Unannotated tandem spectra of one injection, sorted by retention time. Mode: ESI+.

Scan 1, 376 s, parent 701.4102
LARGE (>30%): m/z 107.966, 121.057, 164.925, 353.164, 418.513, 437.200, 551.352, 699.357, 699.415, 701.405
MEDIUM (10-30%): m/z 101.856, 201.150, 408.867, 583.014

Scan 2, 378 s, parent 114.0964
LARGE (>30%): m/z 104.949, 112.072

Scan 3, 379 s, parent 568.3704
LARGE (>30%): m/z 184.072
MEDIUM (10-30%): m/z 104.108, 146.981, 507.252, 508.245
SMALL (<10%): m/z 99.079, 105.110, 117.115, 125.001, 181.036, 211.163, 312.242, 324.175, 550.324

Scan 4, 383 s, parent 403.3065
LARGE (>30%): m/z 91.055, 133.099, 136.116, 136.919, 167.071, 169.102, 196.126, 223.125, 247.118, 294.904, 317.140, 336.153, 346.067, 401.304

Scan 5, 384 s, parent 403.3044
LARGE (>30%): m/z 106.076, 139.072, 158.998, 164.085, 185.135, 221.123, 275.139, 289.153, 290.168, 301.164, 317.143, 318.150, 335.158, 353.165

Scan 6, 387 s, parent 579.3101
LARGE (>30%): m/z 151.080, 197.086, 257.124, 269.130, 279.847, 281.007, 281.047, 288.091, 327.902, 335.241, 341.178, 353.259, 354.271, 472.373

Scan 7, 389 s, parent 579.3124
LARGE (>30%): m/z 149.018, 230.995, 265.103, 270.235, 289.151, 301.132, 331.302, 353.152, 353.264, 413.310, 431.182, 577.388
MEDIUM (10-30%): m/z 253.197, 355.186

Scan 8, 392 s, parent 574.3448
LARGE (>30%): m/z 184.074, 307.188, 313.277, 389.307, 390.304
MEDIUM (10-30%): m/z 185.132, 186.076, 191.146, 252.020, 289.154, 305.173, 307.227, 308.149, 311.178

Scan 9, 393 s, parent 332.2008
LARGE (>30%): m/z 139.030, 176.120, 177.028, 233.087, 296.335
MEDIUM (10-30%): m/z 104.105, 121.104, 148.120, 156.080, 158.188, 180.955, 195.029, 243.099, 267.904

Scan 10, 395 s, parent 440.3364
LARGE (>30%): m/z 98.981, 173.016, 266.282, 267.287
MEDIUM (10-30%): m/z 112.993, 169.032, 223.096, 229.015, 257.015, 276.118, 299.303, 300.982, 344.185, 438.290

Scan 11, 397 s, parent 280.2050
LARGE (>30%): m/z 149.021, 224.127
MEDIUM (10-30%): m/z 136.110, 136.929, 152.103, 168.027, 195.088
SMALL (<10%): m/z 95.084, 109.099, 118.920, 137.096, 150.091, 154.940, 194.079

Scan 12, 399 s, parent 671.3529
LARGE (>30%): m/z 123.078, 176.930, 265.003, 283.017, 389.311, 491.251, 509.258, 669.501
MEDIUM (10-30%): m/z 163.143, 285.028, 395.163, 443.242, 492.275, 624.212

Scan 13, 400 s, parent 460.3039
LARGE (>30%): m/z 145.994, 195.000, 230.138, 249.952, 286.199, 339.285, 342.263, 401.244, 417.239, 419.250, 420.256
MEDIUM (10-30%): m/z 120.965, 176.993, 348.157

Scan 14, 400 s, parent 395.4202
LARGE (>30%): m/z 97.102, 140.034, 140.140, 141.148, 163.153, 181.993, 202.006, 235.076, 235.204, 252.065, 297.161, 380.197, 385.095, 393.262

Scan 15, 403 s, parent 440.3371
LARGE (>30%): m/z 266.283
MEDIUM (10-30%): m/z 155.011, 267.285, 284.295
SMALL (<10%): m/z 116.107, 118.999, 124.014, 142.027, 170.087, 201.020, 223.176, 227.142, 298.105, 364.258

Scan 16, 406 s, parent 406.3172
LARGE (>30%): m/z 104.107, 127.838, 148.081, 157.101, 167.046, 181.046, 184.079, 192.955, 208.160, 255.209, 274.881, 296.146, 297.216, 318.202

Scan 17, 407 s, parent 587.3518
LARGE (>30%): m/z 104.105, 184.073, 389.266, 483.369, 504.337, 507.227
MEDIUM (10-30%): m/z 185.075, 270.163, 279.141, 374.937, 452.522, 462.805, 469.750, 482.357

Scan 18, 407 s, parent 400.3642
LARGE (>30%): m/z 125.125, 135.085, 136.087, 138.067, 173.012, 179.083, 194.118, 221.017, 226.953, 236.990, 239.226, 261.151, 283.265, 300.906

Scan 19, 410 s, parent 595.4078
LARGE (>30%): m/z 104.106, 146.982, 184.073, 491.250, 509.261, 510.274, 535.278
MEDIUM (10-30%): m/z 376.689, 380.170, 411.285, 471.793, 506.305, 536.281, 593.344

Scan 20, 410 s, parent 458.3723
LARGE (>30%): m/z 230.137, 286.200, 342.267
MEDIUM (10-30%): m/z 191.994, 216.981, 231.139, 255.168, 299.096, 318.193, 343.260, 345.142, 400.148, 405.231, 415.498

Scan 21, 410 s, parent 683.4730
LARGE (>30%): m/z 178.126, 237.155, 279.161, 318.065, 341.152, 471.789, 482.358, 488.580, 507.219, 507.730, 508.184, 509.733, 525.243, 679.478

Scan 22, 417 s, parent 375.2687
LARGE (>30%): m/z 114.087, 151.068, 156.092, 175.144, 178.118, 182.980, 200.997, 203.892, 235.289, 263.095, 295.845, 359.155, 360.341, 373.159

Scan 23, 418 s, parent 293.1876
LARGE (>30%): m/z 74.943, 104.107, 109.065, 114.034, 131.094, 136.928, 149.957, 155.104, 158.116, 166.067, 170.009, 194.910, 260.929, 269.986

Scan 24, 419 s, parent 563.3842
LARGE (>30%): m/z 291.228, 293.171
MEDIUM (10-30%): m/z 155.097, 270.316, 292.230, 294.183, 561.343, 561.399
SMALL (<10%): m/z 225.138, 286.307, 410.164, 459.211, 460.509, 507.219

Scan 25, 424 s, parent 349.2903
LARGE (>30%): m/z 123.081, 293.212
MEDIUM (10-30%): m/z 108.992, 120.085, 123.118, 133.075, 159.121, 161.063, 193.152, 203.100, 204.114, 275.198, 283.170, 315.207

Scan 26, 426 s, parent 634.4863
LARGE (>30%): m/z 133.085, 137.028, 164.927, 247.203, 270.316, 291.235, 309.190, 355.235, 355.262, 363.210, 363.267, 365.197, 491.307, 629.140

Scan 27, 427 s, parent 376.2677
LARGE (>30%): m/z 105.069, 128.056, 136.926, 147.112, 161.133, 170.033, 185.079, 203.139, 205.081, 213.160, 226.144, 249.091, 258.149, 291.163

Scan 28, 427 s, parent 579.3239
LARGE (>30%): m/z 270.310, 301.141, 302.143
MEDIUM (10-30%): m/z 110.941, 182.084, 234.036, 271.319, 285.731, 286.310, 311.213, 371.147, 388.713, 390.189, 576.412

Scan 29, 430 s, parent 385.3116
LARGE (>30%): m/z 68.904, 99.052, 125.098, 129.065, 138.938, 153.057, 156.063, 161.091, 167.100, 181.050, 213.114, 252.976, 275.155, 353.310

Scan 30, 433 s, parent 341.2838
LARGE (>30%): m/z 111.042, 111.082, 118.923, 119.085, 133.061, 153.093, 163.110, 170.971, 193.096, 228.982, 240.232, 251.124, 252.890, 298.267

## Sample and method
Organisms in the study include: Acropora, Porites
MS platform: maXis
Material: coral or algae tissue disc
Setting: Vostok island
Transect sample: A
Method: maXis qTOF positive mode
Extract: 70% methanol
Study: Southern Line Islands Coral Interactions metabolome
